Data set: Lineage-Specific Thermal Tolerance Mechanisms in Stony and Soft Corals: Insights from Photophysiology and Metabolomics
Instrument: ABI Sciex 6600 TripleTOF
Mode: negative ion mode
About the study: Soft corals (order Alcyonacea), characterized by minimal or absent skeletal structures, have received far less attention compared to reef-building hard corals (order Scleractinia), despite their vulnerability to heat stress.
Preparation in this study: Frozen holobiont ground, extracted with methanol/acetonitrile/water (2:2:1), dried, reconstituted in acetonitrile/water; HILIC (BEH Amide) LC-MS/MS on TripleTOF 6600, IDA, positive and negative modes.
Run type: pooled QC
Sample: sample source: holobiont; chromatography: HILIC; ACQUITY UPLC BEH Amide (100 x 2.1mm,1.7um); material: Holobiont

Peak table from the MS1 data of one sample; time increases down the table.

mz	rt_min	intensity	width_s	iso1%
188.047	1.42	8.4e5	9	-
202.036	1.43	5.5e6	9	-
91.030	1.43	3.8e6	7	-
85.029	1.43	1.3e6	4	-
310.971	1.43	1.2e6	11	-
1049.566	1.43	1.2e6	13	-
267.020	1.43	1.2e6	11	-
795.611	1.43	9.6e5	12	-
185.000	1.43	7.4e5	5	-
292.042	1.44	9.1e6	11	-
393.072	1.44	7.0e6	11	18
353.030	1.44	2.6e6	10	-
158.046	1.44	2.5e6	13	-
287.166	1.44	1.1e6	6	-
271.057	1.44	1.1e6	19	-
227.032	1.44	9.5e5	13	-
495.101	1.44	9.0e5	9	-
615.179	1.44	8.8e5	7	-
149.977	1.44	7.6e5	14	-
553.143	1.44	6.7e5	5	-
351.218	1.45	1.3e7	9	26
229.047	1.45	8.2e6	9	11
129.019	1.45	6.2e6	15	-
265.023	1.45	3.6e6	12	-
786.530	1.45	1.5e6	7	52
567.159	1.45	1.4e6	12	-
512.128	1.45	1.3e6	9	-
153.067	1.45	1.3e6	17	-
192.042	1.45	1.1e6	26	-
328.079	1.45	1.0e6	15	-
320.062	1.45	1.0e6	8	-
486.250	1.45	8.7e5	12	-
347.073	1.46	1.4e7	9	15
868.579	1.46	1.0e7	7	51
1045.538	1.46	1.5e6	12	77
504.347	1.46	1.3e6	13	-
569.284	1.46	8.5e5	12	-
531.357	1.47	7.5e6	14	32
912.634	1.47	6.9e6	15	61
854.564	1.47	4.5e6	7	59
255.062	1.47	3.1e6	52	-
393.301	1.47	2.9e6	6	35
112.004	1.47	1.4e6	17	-
813.550	1.47	1.4e6	7	-
257.028	1.47	1.1e6	13	-
209.021	1.47	1.0e6	26	-
293.046	1.47	9.9e5	5	-
492.144	1.47	9.3e5	18	-
86.001	1.47	8.0e5	6	-
1047.553	1.48	2.7e6	11	55
404.120	1.48	1.5e6	7	-
167.046	1.48	1.2e6	23	-
761.412	1.48	8.9e5	4	-
161.035	1.48	8.3e5	20	-
490.331	1.50	2.1e6	14	-
305.071	1.50	1.1e6	7	-
772.514	1.50	8.0e5	4	-
642.216	1.50	7.4e5	14	-
517.342	1.51	7.0e6	13	35
736.538	1.51	4.4e6	11	51
722.523	1.51	8.7e5	8	-
327.233	1.51	7.6e5	10	-
322.078	1.51	7.4e5	9	-
681.350	1.51	7.3e5	4	-
211.098	1.51	7.2e5	5	-
222.018	1.51	7.1e5	5	-
197.082	1.52	4.2e6	6	-
349.202	1.52	3.7e6	10	22
447.135	1.52	3.3e6	12	25
151.040	1.52	3.1e6	7	-
249.037	1.52	2.6e6	11	-
1070.561	1.52	1.2e6	26	-
283.192	1.52	1.1e6	15	-
496.158	1.52	9.1e5	16	-
781.279	1.52	7.9e5	5	-
149.011	1.52	7.6e5	8	-
733.380	1.53	3.2e6	11	39
566.347	1.53	1.6e6	8	-
80.014	1.53	1.5e6	16	-
278.078	1.53	1.5e6	15	-
119.025	1.53	1.0e6	28	-
172.026	1.53	6.5e5	19	-
137.036	1.54	1.1e7	9	7
200.057	1.54	8.0e6	15	9
138.020	1.54	7.3e6	20	-
80.965	1.54	5.8e6	15	-
250.072	1.54	4.1e6	12	-
629.195	1.54	3.2e6	11	37
421.273	1.54	2.6e6	12	-
138.003	1.54	2.5e6	15	-
380.110	1.54	2.3e6	11	-
169.087	1.54	1.8e6	7	-
399.106	1.54	1.3e6	22	-
319.067	1.54	1.2e6	5	-
420.142	1.54	1.0e6	17	-
261.099	1.54	1.0e6	22	-
324.921	1.54	9.5e5	17	-
205.062	1.54	9.3e5	34	-
124.991	1.54	9.0e5	15	-
233.057	1.54	8.4e5	33	-
438.334	1.54	8.0e5	20	-
182.010	1.54	7.6e5	8	-
179.035	1.54	7.2e5	10	-
211.134	1.54	6.9e5	5	-
158.036	1.54	6.4e5	15	-
153.031	1.55	3.3e6	21	-
177.041	1.55	1.9e6	6	-
603.251	1.55	1.6e6	16	-
668.414	1.55	1.3e6	18	-
951.572	1.55	1.3e6	16	-
281.176	1.55	1.2e6	17	-
532.386	1.55	1.1e6	18	-
199.062	1.55	9.7e5	14	-
741.520	1.55	9.4e5	8	-
366.094	1.55	8.9e5	11	-
303.160	1.55	8.9e5	24	-
680.514	1.55	8.6e5	16	-
248.582	1.55	8.5e5	5	-
656.232	1.55	7.3e5	17	-
206.004	1.55	7.2e5	3	-
305.176	1.56	4.0e6	21	28
935.578	1.56	2.0e6	13	61
1069.555	1.56	1.5e6	43	-
183.103	1.56	1.3e6	5	-
114.020	1.56	1.0e6	28	-
97.041	1.56	1.0e6	7	-
178.051	1.56	8.0e5	18	-
139.051	1.56	6.6e5	12	-
165.092	1.56	6.3e5	9	-
123.020	1.57	1.3e6	12	-
929.526	1.57	7.3e5	5	-
518.371	1.57	7.2e5	7	-
177.990	1.57	7.1e5	7	-
222.078	1.57	7.0e5	11	-
192.067	1.57	6.4e5	11	-
242.067	1.58	1.1e7	21	12
489.310	1.58	4.7e6	12	23
539.290	1.58	4.5e6	11	34
230.067	1.58	3.1e6	18	-
137.011	1.58	2.3e6	15	-
287.088	1.58	1.8e6	15	-
113.036	1.58	1.4e6	13	-
488.315	1.58	1.1e6	7	-
359.223	1.58	9.6e5	7	-
474.299	1.58	8.3e5	11	-
188.047	1.58	6.7e5	19	-
309.207	1.58	6.2e5	5	-
100.999	1.59	7.4e6	12	-
117.929	1.59	6.0e6	72	-
230.103	1.59	5.0e6	21	-
301.217	1.59	2.3e6	9	-
71.014	1.59	2.0e6	15	-
303.233	1.59	1.9e6	13	-
283.264	1.59	1.7e6	10	-
534.329	1.59	1.6e6	7	-
279.233	1.59	1.5e6	7	-
137.995	1.59	1.5e6	56	-
124.052	1.59	1.4e6	13	-
408.142	1.59	1.4e6	15	-
551.344	1.59	1.3e6	5	-
118.041	1.59	1.2e6	42	-
830.582	1.59	1.1e6	6	-
136.999	1.59	1.0e6	46	-
118.918	1.59	1.0e6	24	-
86.025	1.59	9.8e5	16	-
154.051	1.59	9.7e5	14	-
463.303	1.59	9.3e5	22	-
173.036	1.59	9.2e5	21	-
171.068	1.59	8.5e5	27	-
149.011	1.59	8.1e5	18	-
96.045	1.59	7.4e5	15	-
142.051	1.59	7.3e5	9	-
147.031	1.59	6.7e5	9	-
255.233	1.61	7.2e6	8	20
98.025	1.61	6.7e6	17	-
216.088	1.61	6.6e6	18	14
837.613	1.61	3.3e6	9	43
110.000	1.61	2.7e6	59	-
491.322	1.61	2.7e6	6	27
854.628	1.61	2.2e6	10	61
171.030	1.61	2.1e6	11	-
120.020	1.61	1.9e6	56	-
82.041	1.61	1.8e6	14	-
857.604	1.61	1.5e6	33	-
115.051	1.61	1.2e6	13	-
278.053	1.61	1.1e6	7	-
86.001	1.61	9.7e5	16	-
253.217	1.61	9.1e5	5	-
115.030	1.61	9.0e5	21	-
527.300	1.61	8.9e5	4	-
269.212	1.61	8.7e5	9	-
809.583	1.61	8.7e5	9	-
216.981	1.61	8.3e5	20	-
169.016	1.61	8.1e5	18	-
132.032	1.61	8.0e5	21	-
103.017	1.61	7.5e5	11	-
991.516	1.61	6.9e5	3	-
275.202	1.62	1.1e7	7	19
460.284	1.62	6.9e6	11	27
574.433	1.62	5.5e6	11	38
